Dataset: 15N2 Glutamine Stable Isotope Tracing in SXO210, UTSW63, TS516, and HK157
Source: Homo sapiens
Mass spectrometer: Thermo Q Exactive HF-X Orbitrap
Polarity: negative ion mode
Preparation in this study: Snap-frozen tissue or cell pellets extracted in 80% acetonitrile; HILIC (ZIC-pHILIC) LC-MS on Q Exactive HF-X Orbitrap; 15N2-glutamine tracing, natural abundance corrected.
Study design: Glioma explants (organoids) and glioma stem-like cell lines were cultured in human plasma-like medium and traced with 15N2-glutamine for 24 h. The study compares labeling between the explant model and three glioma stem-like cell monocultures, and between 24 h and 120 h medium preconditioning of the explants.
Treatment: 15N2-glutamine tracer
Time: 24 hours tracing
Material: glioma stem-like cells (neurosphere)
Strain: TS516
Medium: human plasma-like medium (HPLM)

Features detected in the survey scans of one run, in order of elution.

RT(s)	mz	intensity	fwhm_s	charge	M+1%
330	228.985	5.4e4	18	-	-
330	214.015	4.7e4	7	-	-
330	368.013	3.8e4	7	-	-
330	73.041	3.7e4	16	-	-
331	246.074	4.8e5	9	1	20
331	249.049	2.7e5	8	1	11
331	141.048	1.5e5	16	-	-
331	262.048	1.4e5	8	-	-
331	204.064	9.9e4	8	-	-
331	222.030	9.5e4	7	-	-
331	265.023	7.0e4	7	-	-
331	351.132	6.1e4	7	-	-
331	119.059	5.1e4	16	-	-
331	173.082	4.7e4	9	-	-
331	101.080	4.1e4	25	-	-
331	160.061	4.0e4	8	-	-
331	157.027	3.8e4	27	-	-
332	147.045	1.5e5	8	-	-
332	286.067	4.3e4	6	-	-
332	229.055	4.3e4	21	-	-
333	164.032	4.6e4	8	-	-
335	110.036	5.4e5	64	-	-
336	101.042	3.7e4	21	-	-
337	124.974	5.2e4	18	-	-
337	203.023	5.1e4	16	-	-
337	349.076	5.1e4	9	-	-
337	119.011	4.8e4	15	-	-
337	276.943	4.3e4	50	-	-
337	156.955	4.2e4	13	-	-
337	384.834	3.8e4	25	-	-
338	267.073	4.6e5	9	1	12
338	454.111	5.5e4	10	-	-
338	374.920	4.4e4	35	-	-
339	166.054	5.1e5	99	-	-
339	212.090	3.4e5	9	-	-
339	215.065	1.3e5	8	-	-
339	286.973	1.1e5	42	-	-
339	228.064	1.0e5	8	-	-
339	213.087	9.0e4	8	-	-
339	170.080	6.0e4	9	-	-
339	364.066	5.4e4	8	-	-
339	188.046	5.3e4	7	-	-
339	176.092	5.0e4	7	-	-
339	102.056	4.3e4	17	-	-
340	72.993	7.7e5	48	-	-
340	288.071	6.8e4	10	-	-
340	370.074	3.8e4	8	-	-
342	348.092	1.0e5	10	-	-
343	140.986	1.7e5	13	-	-
343	215.032	8.3e4	102	-	-
343	168.948	8.2e4	34	-	-
343	130.089	5.9e4	5	-	-
343	240.085	4.5e4	8	-	-
343	146.082	4.1e4	6	-	-
343	316.080	3.7e4	6	-	-
343	351.067	3.6e4	7	-	-
343	303.081	3.5e4	7	-	-
344	300.106	1.6e5	7	-	-
344	384.951	9.8e4	34	-	-
344	322.088	5.5e4	6	-	-
346	181.009	2.7e5	137	-	-
346	243.080	4.1e4	9	-	-
347	162.940	3.9e5	6	-	-
347	130.051	1.9e5	8	-	-
347	181.015	1.3e5	15	-	-
347	376.906	6.1e4	11	-	-
347	211.964	3.7e4	119	-	-
347	564.931	3.5e4	25	-	-
349	100.004	2.0e5	138	-	-
349	141.047	1.5e5	16	-	-
349	115.003	1.0e5	14	-	-
349	166.018	1.0e5	7	-	-
349	126.905	5.3e4	7	-	-
351	223.919	4.4e4	13	-	-
352	101.981	1.5e5	22	-	-
353	148.970	1.2e5	11	-	-
353	331.958	7.4e4	12	-	-
353	305.922	7.3e4	14	-	-
353	249.955	7.1e4	13	-	-
353	224.863	5.7e4	26	-	-
353	204.000	5.0e4	7	-	-
353	268.904	4.9e4	8	-	-
353	186.958	4.8e4	5	-	-
353	284.878	4.8e4	7	-	-
353	289.948	3.9e4	13	-	-
353	135.921	3.5e4	16	-	-
354	164.010	7.7e5	154	-	-
354	265.929	1.6e5	11	-	-
354	281.903	8.2e4	11	-	-
354	321.896	7.6e4	13	-	-
354	350.907	7.3e4	8	-	-
354	219.977	7.3e4	9	-	-
354	164.938	6.7e4	11	-	-
354	366.881	6.6e4	7	-	-
354	157.970	6.6e4	14	-	-
354	222.952	5.1e4	6	-	-
354	183.984	4.6e4	14	-	-
354	273.076	4.1e4	11	-	-
354	379.880	4.0e4	8	-	-
354	181.050	3.9e4	7	-	-
354	429.935	3.8e4	14	-	-
356	141.012	1.1e5	49	-	-
356	147.963	7.4e4	7	-	-
356	184.981	6.3e4	11	-	-
356	363.964	4.2e4	15	-	-
356	209.976	4.0e4	9	-	-
356	119.031	3.7e4	37	-	-
357	347.932	1.3e5	13	-	-
357	363.906	9.8e4	12	-	-
357	159.965	9.0e4	15	-	-
357	224.863	5.1e4	5	-	-
357	239.893	4.0e4	11	-	-
357	387.925	3.6e4	11	-	-
358	103.040	2.2e5	8	-	-
358	203.023	6.7e4	15	-	-
358	403.899	4.0e4	13	-	-
358	337.870	3.7e4	18	-	-
359	143.991	5.9e5	21	1	3
359	201.025	5.9e5	34	-	-
359	445.909	4.2e4	13	-	-
359	242.034	3.9e4	5	-	-
362	72.993	7.4e5	12	-	-
362	157.994	1.4e5	81	-	-
362	346.063	4.9e4	6	-	-
363	242.078	5.7e5	8	1	9
363	243.075	5.2e4	7	-	-
363	352.104	4.1e4	11	-	-
363	362.037	3.5e4	6	-	-
364	110.036	6.8e5	20	-	-
365	141.048	1.8e5	19	-	-
365	323.041	8.0e4	12	-	-
365	116.050	6.2e4	9	-	-
365	307.067	5.9e4	13	-	-
365	119.059	5.7e4	35	-	-
365	232.045	5.3e4	7	-	-
365	125.025	5.0e4	21	-	-
365	157.027	4.8e4	19	-	-
365	482.870	4.8e4	13	-	-
366	150.042	3.5e5	9	-	-
366	285.085	1.5e5	12	-	-
367	89.008	7.3e5	5	-	-
367	187.001	2.9e5	5	-	-
367	225.064	1.7e5	11	-	-
367	243.062	1.2e5	11	-	-
367	241.038	9.8e4	9	-	-
367	160.061	8.3e4	7	-	-
367	224.861	7.9e4	19	-	-
367	301.059	7.1e4	11	-	-
367	374.968	6.3e4	8	-	-
367	288.060	5.4e4	11	-	-
367	315.096	5.2e4	6	-	-
367	121.039	3.5e4	53	-	-
367	336.030	3.5e4	8	-	-
369	89.029	2.0e5	5	-	-
369	247.013	1.3e5	8	-	-
369	211.020	1.3e5	8	-	-
369	151.026	9.7e4	10	-	-
369	320.997	9.5e4	14	-	-
369	231.036	7.9e4	8	-	-
369	292.965	7.6e4	7	-	-
369	335.033	5.5e4	6	-	-
369	248.918	4.8e4	5	-	-
369	390.942	4.8e4	8	-	-
369	105.019	4.2e4	35	-	-
369	313.039	4.1e4	7	-	-
369	270.942	3.6e4	37	-	-
369	112.040	3.5e4	13	-	-
370	201.038	6.2e5	6	-	-
370	186.045	6.1e5	6	-	-
370	89.023	5.0e5	7	-	-
370	148.043	4.1e5	8	1	7
370	174.002	2.6e5	7	-	-
370	89.026	2.0e5	10	-	-
370	89.022	2.0e5	7	-	-
370	89.029	1.8e5	7	-	-
370	129.017	1.8e5	7	-	-
370	217.011	1.7e5	6	-	-
370	89.020	1.6e5	8	-	-
370	230.047	1.4e5	8	-	-
370	290.986	1.1e5	8	-	-
370	193.009	9.2e4	8	-	-
370	157.011	8.9e4	8	-	-
370	275.012	8.6e4	9	-	-
370	208.983	8.4e4	7	-	-
370	253.030	8.2e4	7	-	-
370	146.983	7.3e4	7	-	-
370	226.994	7.1e4	8	-	-
370	403.000	6.9e4	9	-	-
370	192.998	6.7e4	5	-	-
370	270.975	6.6e4	5	-	-
370	189.057	5.6e4	7	-	-
370	450.922	5.3e4	39	-	-
370	336.971	4.1e4	19	-	-
370	308.939	4.1e4	8	-	-
370	564.873	4.1e4	28	-	-
370	351.007	3.7e4	6	-	-
371	115.021	1.3e5	7	-	-
371	233.021	1.1e5	8	-	-
371	71.014	8.1e4	10	-	-
371	372.989	6.8e4	7	-	-
